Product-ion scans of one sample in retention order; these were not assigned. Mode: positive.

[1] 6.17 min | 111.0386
74.979:83 79.009:91 79.995:98 88.023:81 89.023:55
97.007:74 99.012:100 100.011:77 108.967:24

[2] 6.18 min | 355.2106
85.095:37 97.111:3 107.070:100 108.070:29 108.916:30
109.096:30 125.094:20 137.134:26 141.121:26 147.077:13
148.084:15 163.068:23 187.022:13 199.025:17 213.213:20
220.942:21 241.187:13 261.125:21 263.224:6 282.837:16
288.928:26 315.158:21 323.092:27 325.175:20 331.185:25
331.218:32 338.350:25 355.215:23

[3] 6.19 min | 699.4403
154.095:25 183.042:17 203.149:34 207.052:15 223.161:20
232.119:15 247.129:16 254.914:20 267.150:15 281.055:20
281.245:16 291.186:20 309.278:15 356.186:17 371.156:15
375.239:19 400.175:17 403.249:21 449.296:23 469.224:18
473.289:17 509.287:16 511.356:35 522.789:17 600.228:20
629.073:23 631.396:17 640.417:21 643.358:18 679.439:19
679.501:18 682.427:15 685.271:16 697.410:16 697.468:27
699.441:100

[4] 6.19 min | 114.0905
87.043:29 114.089:100

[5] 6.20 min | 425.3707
95.082:53 139.052:63 153.087:34 155.123:40 167.112:58
175.139:40 186.165:17 220.927:28 227.155:5 251.186:40
265.269:58 283.175:34 288.921:32 305.274:34 307.055:49
308.293:27 322.315:100 322.959:22 323.328:50 327.059:51
333.192:45 364.177:54 366.141:24 368.137:27 384.654:32
385.201:29 389.375:37 390.191:42 406.145:51 409.312:16
409.356:40 419.184:35 423.309:47 425.365:50

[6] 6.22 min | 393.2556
113.060:24 193.218:3 235.122:35 241.005:20 241.820:10
255.213:24 260.101:3 269.192:33 297.057:33 297.240:100
298.242:40 307.122:22 310.910:19 333.261:24 345.659:35
351.236:25 355.208:14 376.194:6 377.195:24

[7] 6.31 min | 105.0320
93.553:5 98.040:45 101.603:5 105.031:100

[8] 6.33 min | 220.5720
90.977:39 105.033:100 105.865:3 142.012:3 163.066:24
197.017:28 209.062:48 210.069:38 212.984:31 214.856:20
215.026:25 216.184:32 218.059:41

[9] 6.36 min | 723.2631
97.066:27 139.116:21 155.101:33 158.089:22 163.075:24
189.123:27 197.139:21 206.021:20 256.148:26 267.151:32
289.148:23 339.039:19 341.254:22 348.200:24 365.135:25
372.173:22 381.110:100 383.117:19 383.242:21 384.913:19
415.753:34 436.296:19 459.279:23 463.301:29 466.087:22
498.183:25 509.328:22 550.325:23 563.342:19 582.604:21
587.345:25 603.263:23 605.404:22 703.465:29 720.412:28
721.426:30

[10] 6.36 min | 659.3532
85.044:34 133.084:23 149.121:29 187.127:24 202.105:33
207.178:24 209.149:24 211.106:25 213.109:23 217.136:22
223.129:32 233.151:27 243.099:24 244.953:23 279.894:22
295.238:22 299.199:25 317.172:40 321.141:23 349.179:57
359.056:27 365.133:100 366.139:23 367.194:23 401.157:28
436.317:28 453.339:33 457.360:22 461.357:38 469.324:25
498.254:23 513.356:25 547.372:24 598.847:37 640.308:24
657.415:26

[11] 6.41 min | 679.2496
105.064:36 123.112:45 143.087:47 146.114:41 163.106:40
230.119:34 231.169:34 254.083:36 261.208:34 295.144:35
319.187:47 333.169:44 337.107:49 349.183:37 364.336:39
365.130:100 366.143:34 366.187:38 367.194:35 367.200:50
377.251:34 382.260:41 413.727:48 421.344:38 425.188:42
432.255:40 435.270:42 455.278:38 456.250:36 484.819:36
517.140:41 630.439:41 641.453:64 657.284:44 664.402:40
677.412:42

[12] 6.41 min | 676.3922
151.076:18 158.959:19 163.082:14 166.072:14 177.107:16
205.157:14 215.101:14 221.122:24 223.140:17 227.128:14
296.957:14 305.198:19 335.130:30 338.102:18 339.162:21
341.194:18 348.191:16 349.184:27 353.161:16 361.061:16
365.131:100 365.217:20 366.133:30 367.146:14 383.135:17
419.326:14 438.219:18 517.136:16 537.343:17 591.387:17
593.327:14 597.406:14 623.446:15 639.572:15 655.470:17
674.423:17

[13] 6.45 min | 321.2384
121.063:51 137.093:59 183.097:61 195.210:56 210.081:58
221.114:41 237.910:33 260.163:39 263.240:32 271.074:27
274.110:58 275.887:47 303.174:100 304.289:41 319.223:35
319.284:45

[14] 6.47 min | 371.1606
97.097:21 103.039:32 121.071:8 125.130:24 151.118:39
180.072:44 185.022:29 195.138:23 202.142:11 224.145:14
227.054:32 259.109:27 261.029:10 265.228:24 272.700:4
283.261:20 284.274:42 285.009:21 301.142:32 335.272:15
336.401:10 337.204:30 340.905:19 347.210:23 355.160:20
361.213:37 371.156:100

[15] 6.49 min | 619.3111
133.089:11 140.065:15 176.146:12 189.116:10 196.061:10
209.129:13 212.981:11 227.132:10 247.023:10 255.172:15
261.135:11 291.180:12 313.277:10 324.325:12 335.112:10
337.105:10 365.134:10 371.169:11 392.867:11 433.319:12
442.731:10 458.236:13 486.178:10 495.311:10 499.359:23
500.361:12 501.387:10 515.353:10 564.390:10 583.325:13
592.762:12 603.336:12 617.349:23 617.418:14 617.460:11
619.310:100

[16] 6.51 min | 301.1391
85.102:10 90.060:11 90.086:1 95.080:11 107.075:11
145.011:7 149.128:12 151.096:9 171.020:13 196.169:11
241.073:8 247.226:8 249.978:9 265.247:7 275.158:16
285.247:4 293.157:9 301.138:100

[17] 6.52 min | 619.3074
117.086:43 119.087:35 170.124:40 177.110:38 190.132:57
195.140:43 223.146:33 227.200:34 238.073:31 243.167:34
251.130:32 256.240:36 268.172:34 273.183:35 287.130:45
324.340:43 348.236:50 378.222:36 397.268:32 401.236:32
408.376:34 446.288:32 462.296:32 481.228:43 498.737:46
499.377:53 500.688:50 515.366:32 518.335:32 540.015:32
579.383:37 584.370:33 602.394:34 617.357:32 617.434:38
619.307:100

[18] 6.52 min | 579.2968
98.063:21 149.024:25 149.097:24 152.115:21 153.126:27
173.101:23 201.142:23 211.099:24 221.134:24 227.131:20
227.179:20 243.139:24 251.051:26 267.125:33 281.248:24
283.219:27 293.161:24 297.873:35 301.141:100 302.148:24
341.139:20 365.119:29 371.231:31 372.232:28 375.324:27
407.211:23 417.237:25 437.226:24 441.326:20 447.318:22
473.255:20 529.319:31 533.085:24 534.040:23 573.384:20
573.703:21

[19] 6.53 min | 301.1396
97.103:16 164.083:14 182.100:13 214.134:9 219.208:18
230.858:15 247.251:12 253.127:8 265.208:11 281.172:5
282.249:11 283.174:15 285.283:21 297.931:14 301.138:100

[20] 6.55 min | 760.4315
83.050:56 183.110:27 193.112:33 219.099:30 221.137:46
226.951:32 227.116:29 277.143:27 293.194:33 310.170:31
321.172:25 355.219:38 365.213:38 371.160:28 389.245:25
391.303:32 418.261:31 429.240:29 471.263:31 483.371:100
484.359:36 485.375:29 540.181:31 545.113:36 545.178:26
583.173:27 608.409:25 625.289:38 666.382:25 715.419:32
715.967:29 720.815:35 725.434:37 727.476:30 758.503:30
760.430:28

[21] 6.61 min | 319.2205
88.999:25 109.103:16 135.112:13 153.124:20 157.163:24
167.148:20 185.155:31 205.194:22 207.135:18 216.793:3
242.232:12 247.239:24 257.202:15 277.104:14 283.109:26
283.266:24 287.086:3 317.220:16 319.222:100

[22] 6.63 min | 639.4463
87.043:45 95.084:51 97.099:48 117.091:49 133.084:68
155.101:54 157.103:50 158.965:41 183.086:49 184.077:42
185.082:44 192.040:48 221.943:44 237.105:61 267.184:42
289.158:50 292.212:69 313.753:61 338.242:51 341.209:45
342.187:50 361.739:54 362.125:59 367.246:64 381.186:44
395.107:43 477.317:45 547.270:48 583.468:41 619.345:46
622.902:52 630.933:46 631.929:56 632.440:49 637.428:68
639.439:100

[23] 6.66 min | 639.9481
109.095:52 134.028:35 137.127:100 155.093:55 166.091:60
169.102:50 184.080:36 195.068:46 215.171:41 227.060:36
227.128:41 227.167:38 261.180:47 263.182:52 264.193:43
295.087:50 301.093:46 308.130:74 335.188:49 351.274:34
420.207:34 428.298:36 431.216:43 447.116:41 447.318:36
453.321:39 454.257:45 540.329:35 593.265:49 631.415:35
631.864:45 632.414:47 637.167:36 637.358:49 638.447:40
639.946:70

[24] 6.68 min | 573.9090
87.072:41 89.057:66 97.097:37 121.076:41 127.141:38
133.085:85 143.103:38 144.129:32 155.106:34 177.104:57
178.111:39 189.130:35 195.127:37 209.108:33 210.116:35
232.165:35 251.130:36 287.167:34 294.220:51 314.238:37
335.763:56 355.246:34 379.789:41 387.800:34 390.258:34
421.230:35 427.771:36 441.267:33 443.282:34 480.785:48
483.285:36 483.761:34 539.322:33 564.863:94 564.896:100
565.878:36

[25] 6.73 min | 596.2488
81.076:24 105.032:43 111.082:30 131.069:28 149.056:77
150.059:41 163.075:100 163.109:22 164.082:55 181.071:29
187.148:32 189.048:26 192.983:26 193.084:57 193.135:28
208.135:31 221.118:41 237.162:25 257.170:23 281.202:33
294.241:27 309.090:22 324.197:28 341.106:54 342.109:35
374.262:22 399.129:26 405.304:27 413.235:23 429.434:22
481.320:27 553.420:23 577.375:24 578.264:25 587.401:24
596.250:30

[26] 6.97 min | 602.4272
89.055:20 90.060:21 91.049:16 120.063:16 124.078:16
128.161:19 133.085:32 144.077:19 155.113:21 175.092:18
177.109:25 183.204:16 188.099:15 261.193:15 279.235:16
283.172:17 289.163:17 298.732:20 342.756:21 343.272:17
363.305:16 369.221:16 401.256:21 405.352:16 454.350:17
502.797:16 503.356:19 505.311:15 505.809:16 525.302:17
541.476:24 553.436:16 583.462:17 593.912:100 594.418:49
602.425:81

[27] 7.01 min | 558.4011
99.117:33 102.068:35 111.116:28 113.054:29 124.080:33
133.083:71 133.100:28 144.079:43 147.091:34 163.114:33
175.097:28 177.114:39 193.118:29 208.141:38 243.152:39
271.264:32 287.167:38 315.287:29 320.753:28 340.208:33
367.273:26 411.274:31 428.204:36 467.302:26 523.372:49
525.369:37 541.916:29 549.900:81 550.389:66 550.399:35
550.414:100 556.440:30

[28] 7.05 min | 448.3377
89.059:24 102.066:19 113.134:15 117.088:15 133.085:87
146.102:17 155.095:28 159.097:15 177.108:38 188.096:17
195.115:33 199.119:28 199.153:16 210.125:17 230.161:18
232.124:16 239.149:17 254.139:25 271.259:22 271.290:15
279.212:23 311.208:21 323.223:16 340.209:100 340.705:25
348.722:27 351.194:23 367.764:15 369.299:41 370.313:16
431.304:23 432.318:16 439.817:76 440.326:51 440.804:27
442.299:21

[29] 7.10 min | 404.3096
85.101:18 89.055:27 90.062:19 133.079:26 155.098:28
173.072:25 177.111:47 199.095:24 221.140:18 243.158:26
257.211:24 263.143:19 265.156:21 268.706:34 277.097:21
285.186:23 287.137:18 296.173:59 296.218:34 296.680:29
299.729:44 307.173:19 307.669:36 315.808:27 326.271:18
337.320:17 361.243:20 363.188:18 369.298:22 374.789:26
377.329:16 395.802:37 396.289:100 396.783:16

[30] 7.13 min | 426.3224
89.060:52 114.088:43 124.078:60 151.095:100 151.975:38
169.125:47 176.122:45 186.982:37 199.123:56 221.137:60
239.144:48 243.148:54 245.248:48 251.136:54 264.160:41
265.150:49 265.172:48 265.177:41 265.190:59 273.206:62
276.161:47 318.200:49 326.700:48 347.322:94 348.314:47
350.109:53 355.171:46 355.216:50 357.264:37 367.183:62
373.074:44 407.340:50 409.182:55 409.304:50 416.434:38
418.312:82

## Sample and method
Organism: Homo sapiens
MS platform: maXis
Sample: method: C18 positive ESI, maXis Q-TOF; clinical group: healthy; material: skin swab, Foot; time: week 9; treatment: personal products resumed
Data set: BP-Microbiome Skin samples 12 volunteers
